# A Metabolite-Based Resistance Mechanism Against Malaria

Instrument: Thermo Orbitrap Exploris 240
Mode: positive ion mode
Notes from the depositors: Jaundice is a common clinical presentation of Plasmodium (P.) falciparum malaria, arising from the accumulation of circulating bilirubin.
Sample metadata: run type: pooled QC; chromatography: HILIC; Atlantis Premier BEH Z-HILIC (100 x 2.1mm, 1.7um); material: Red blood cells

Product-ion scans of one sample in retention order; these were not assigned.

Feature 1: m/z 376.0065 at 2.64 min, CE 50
mz: 330.0034 58.9344 203.9408 86.7775 122.6567
relative abundance: 999 701 543 542 513

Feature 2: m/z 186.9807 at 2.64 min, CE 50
mz: 119.9743 79.3358 74.0426 171.2700 82.0004 47.5767
relative abundance: 999 834 833 742 721 700

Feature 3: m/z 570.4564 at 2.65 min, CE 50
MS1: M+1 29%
mz: 89.0596 94.4637 97.2139 68.2718 74.7984 68.3010 76.0874 114.6865
relative abundance: 999 985 862 816 761 755 752 696

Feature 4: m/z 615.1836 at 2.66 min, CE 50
mz: 615.1847 556.1718 497.1579 496.1473 498.1533 481.1301 482.1288 495.1452 555.1664 218.1729 161.8151
relative abundance: 999 674 654 539 163 108 95 92 86 80 71

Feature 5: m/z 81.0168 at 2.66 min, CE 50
mz: 81.0169 65.9936 75.6060 63.0064
relative abundance: 999 201 100 85

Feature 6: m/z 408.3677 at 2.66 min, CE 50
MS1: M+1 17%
mz: 136.9958 345.2819 60.9284 347.3188 145.9703 380.7591 57.0279 56.9092
relative abundance: 999 980 975 964 956 945 911 904

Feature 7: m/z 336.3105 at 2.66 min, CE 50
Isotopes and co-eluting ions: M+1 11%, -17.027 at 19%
mz: 317.7901 76.9951 57.0804 85.0645
relative abundance: 999 981 963 945

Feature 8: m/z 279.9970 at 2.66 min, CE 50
mz: 227.9439 94.4950 94.4654 82.9571 52.5225
relative abundance: 999 918 898 799 744

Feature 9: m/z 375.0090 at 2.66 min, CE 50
mz: 329.0056 236.8514 59.0072 83.8911
relative abundance: 999 693 681 659

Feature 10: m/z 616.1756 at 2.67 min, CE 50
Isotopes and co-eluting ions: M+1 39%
mz: 616.1757 557.1626 498.1495 497.1417 483.1262 482.1181 468.1023 496.1344 481.1100 467.0947 484.1340 470.1160
relative abundance: 999 637 621 390 114 70 51 30 27 21 16 14

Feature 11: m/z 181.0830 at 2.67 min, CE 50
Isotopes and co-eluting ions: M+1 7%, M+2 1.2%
mz: 45.0446 105.6678
relative abundance: 999 173

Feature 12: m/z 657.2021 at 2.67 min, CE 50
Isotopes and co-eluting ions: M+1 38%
mz: 112.8296 100.2608 88.4165
relative abundance: 999 952 926

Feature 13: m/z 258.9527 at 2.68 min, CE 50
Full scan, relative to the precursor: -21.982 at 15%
mz: 167.0731 95.0448 159.0274
relative abundance: 999 506 483

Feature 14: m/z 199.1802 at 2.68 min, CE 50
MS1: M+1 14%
mz: 74.0966 199.1807
relative abundance: 999 263

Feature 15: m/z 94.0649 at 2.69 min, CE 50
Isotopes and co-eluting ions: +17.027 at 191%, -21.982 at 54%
mz: 94.0650 54.9185 92.3862 91.7248
relative abundance: 999 51 49 45

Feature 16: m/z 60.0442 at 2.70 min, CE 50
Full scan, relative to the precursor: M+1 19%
mz: 60.0443 43.0178 42.0338
relative abundance: 999 352 15

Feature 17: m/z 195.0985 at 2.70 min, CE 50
mz: 45.0334 89.0599 167.8765 147.9180
relative abundance: 999 328 109 94

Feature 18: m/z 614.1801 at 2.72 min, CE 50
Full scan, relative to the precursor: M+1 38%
mz: 614.1793 555.1677 496.1547 495.1465 481.1306 480.1243 496.2413 466.1113 494.1381 167.1884 68.9230
relative abundance: 999 978 789 541 144 61 59 51 48 37 29

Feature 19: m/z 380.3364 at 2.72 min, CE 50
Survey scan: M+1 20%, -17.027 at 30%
mz: 127.0193 70.9360 152.9264
relative abundance: 999 777 761

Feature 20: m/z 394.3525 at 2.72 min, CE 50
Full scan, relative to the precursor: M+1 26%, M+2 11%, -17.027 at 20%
mz: 394.3472 88.0551 56.3975 104.4142 174.6482 260.2198 289.5966
relative abundance: 999 640 561 556 556 556 549

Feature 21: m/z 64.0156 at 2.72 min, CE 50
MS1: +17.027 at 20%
mz: 50.8108 48.2815
relative abundance: 999 745

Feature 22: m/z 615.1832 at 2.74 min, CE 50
mz: 615.1830 556.1720 497.1549 496.1452 498.1490 481.1282 482.1312 244.1786
relative abundance: 999 913 886 490 171 166 148 84

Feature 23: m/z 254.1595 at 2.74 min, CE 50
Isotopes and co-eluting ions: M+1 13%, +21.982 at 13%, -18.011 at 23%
mz: 89.7319 50.6512 51.2870 227.3439 167.0417 85.9201 99.9233
relative abundance: 999 960 953 943 819 808 801

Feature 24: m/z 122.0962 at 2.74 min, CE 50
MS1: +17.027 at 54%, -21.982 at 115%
mz: 122.0961 74.8873 72.3035 65.6950 92.5334 61.6680 40.5867
relative abundance: 999 77 73 73 69 68 65

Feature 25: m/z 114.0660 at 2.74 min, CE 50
mz: 114.0664 44.0494 72.0325
relative abundance: 999 950 137

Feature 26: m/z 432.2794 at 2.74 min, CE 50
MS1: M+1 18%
mz: 58.3702 89.0597 108.5619 107.1766 92.3650 267.4991 58.6212
relative abundance: 999 946 922 874 848 795 794

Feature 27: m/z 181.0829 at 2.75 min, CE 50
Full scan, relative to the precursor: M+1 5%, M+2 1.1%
mz: 45.0446 44.5817 49.4363 80.8333 52.5861 114.3116 84.5420 66.4419
relative abundance: 999 213 170 164 163 161 160 151

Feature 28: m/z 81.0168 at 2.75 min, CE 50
mz: 81.0169 65.9937 71.1252 40.5287 48.1750 60.9307 56.3121
relative abundance: 999 357 105 104 104 102 86

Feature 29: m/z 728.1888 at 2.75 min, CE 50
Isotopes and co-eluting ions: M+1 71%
mz: 521.1411 80.7945 94.6818 214.4509
relative abundance: 999 353 341 317

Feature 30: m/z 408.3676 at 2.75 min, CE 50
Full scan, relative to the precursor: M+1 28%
mz: 53.3175 94.2461 65.2136 306.9515
relative abundance: 999 990 980 882

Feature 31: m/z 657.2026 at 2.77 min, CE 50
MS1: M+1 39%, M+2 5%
mz: 472.8621 79.5934 305.7545 515.6050
relative abundance: 999 954 846 825

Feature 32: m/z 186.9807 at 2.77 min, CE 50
mz: 87.7915 54.1967 119.9755 141.7318 150.9326 141.9832 67.5997 96.4701 152.2386
relative abundance: 999 962 918 904 830 816 803 791 782

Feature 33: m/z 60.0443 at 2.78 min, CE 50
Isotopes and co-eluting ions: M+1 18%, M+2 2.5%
mz: 60.0443 43.0178 42.0338
relative abundance: 999 354 15

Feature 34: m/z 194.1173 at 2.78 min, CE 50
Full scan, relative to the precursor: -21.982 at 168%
mz: 135.0439 194.1177 58.0652 116.9002 138.8991
relative abundance: 999 548 224 158 152

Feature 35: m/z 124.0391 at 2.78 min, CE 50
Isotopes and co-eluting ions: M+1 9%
mz: 124.0394 80.0495
relative abundance: 999 75

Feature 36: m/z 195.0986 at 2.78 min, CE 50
mz: 45.0334 89.0596 151.9350
relative abundance: 999 301 116

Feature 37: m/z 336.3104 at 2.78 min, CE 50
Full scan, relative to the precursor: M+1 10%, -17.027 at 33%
mz: 284.1842 50.9879 262.8204 286.3180
relative abundance: 999 882 872 855

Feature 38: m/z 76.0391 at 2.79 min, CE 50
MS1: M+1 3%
mz: 76.0393 57.5092
relative abundance: 999 325

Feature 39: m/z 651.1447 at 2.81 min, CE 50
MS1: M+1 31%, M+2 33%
mz: 615.1688 497.1427 557.1606 483.1275 498.1505 482.1181 542.1408 651.1464 541.1318 616.1710 556.1518 592.1357 481.1145 468.1010 242.0020 505.5975 520.0364 450.1306
relative abundance: 999 559 547 505 457 340 277 201 200 168 164 156 137 96 82 74 70 69

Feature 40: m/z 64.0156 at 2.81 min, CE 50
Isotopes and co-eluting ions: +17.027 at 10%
mz: 45.7490 49.7828
relative abundance: 999 959
